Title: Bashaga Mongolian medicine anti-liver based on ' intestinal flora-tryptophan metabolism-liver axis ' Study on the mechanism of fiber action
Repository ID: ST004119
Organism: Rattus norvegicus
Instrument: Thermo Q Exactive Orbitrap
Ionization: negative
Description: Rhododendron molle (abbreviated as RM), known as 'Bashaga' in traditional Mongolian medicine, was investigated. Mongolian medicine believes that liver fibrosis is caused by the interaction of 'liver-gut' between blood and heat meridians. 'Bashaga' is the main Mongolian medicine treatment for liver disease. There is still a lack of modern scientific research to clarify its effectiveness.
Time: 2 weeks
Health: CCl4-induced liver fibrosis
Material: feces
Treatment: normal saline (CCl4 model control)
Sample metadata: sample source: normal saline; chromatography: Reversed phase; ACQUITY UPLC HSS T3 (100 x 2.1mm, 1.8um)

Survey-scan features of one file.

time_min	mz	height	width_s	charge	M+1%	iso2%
7.39	187.873	3.2e4	28	-	-	-
7.42	207.918	4.7e5	122	-	-	-
7.42	309.207	3.1e5	9	-	-	-
7.42	324.846	2.7e5	59	-	-	-
7.42	231.931	2.1e5	212	-	-	-
7.42	315.254	2.0e5	11	-	-	-
7.42	471.312	1.7e5	15	1	35	-
7.42	567.202	1.2e5	22	-	-	-
7.42	535.266	1.2e5	17	-	-	-
7.42	459.312	9.3e4	11	-	-	-
7.42	503.338	8.2e4	13	-	-	-
7.42	262.858	8.0e4	54	-	-	-
7.42	425.231	7.3e4	9	-	-	-
7.42	519.135	4.6e4	13	-	-	-
7.42	211.946	4.5e4	61	-	-	-
7.42	489.824	3.8e4	18	-	-	-
7.42	188.912	3.6e4	17	-	-	-
7.42	299.730	3.4e4	35	-	-	-
7.42	210.949	3.0e4	22	-	-	-
7.42	383.957	3.0e4	22	-	-	-
7.42	507.311	2.3e4	31	-	-	-
7.42	432.320	1.8e4	11	-	-	-
7.46	102.947	4.4e5	156	-	-	-
7.46	523.312	4.3e5	11	-	-	-
7.46	336.859	4.0e5	117	1	12	-
7.46	103.919	4.0e5	41	-	-	-
7.46	537.289	2.9e5	15	1	28	-
7.46	307.856	2.6e5	74	-	-	-
7.46	215.868	2.5e5	44	-	-	-
7.46	249.849	2.3e5	33	-	-	-
7.46	219.845	2.2e5	83	-	-	-
7.46	176.836	1.9e5	107	-	-	-
7.46	226.824	1.9e5	76	-	-	-
7.46	178.833	1.8e5	167	-	-	-
7.46	187.941	1.6e5	212	-	-	-
7.46	251.846	1.4e5	33	-	-	-
7.46	221.842	1.4e5	70	-	-	-
7.46	580.328	1.4e5	17	-	-	-
7.46	308.864	1.3e5	141	-	-	-
7.46	209.833	1.3e5	81	-	-	-
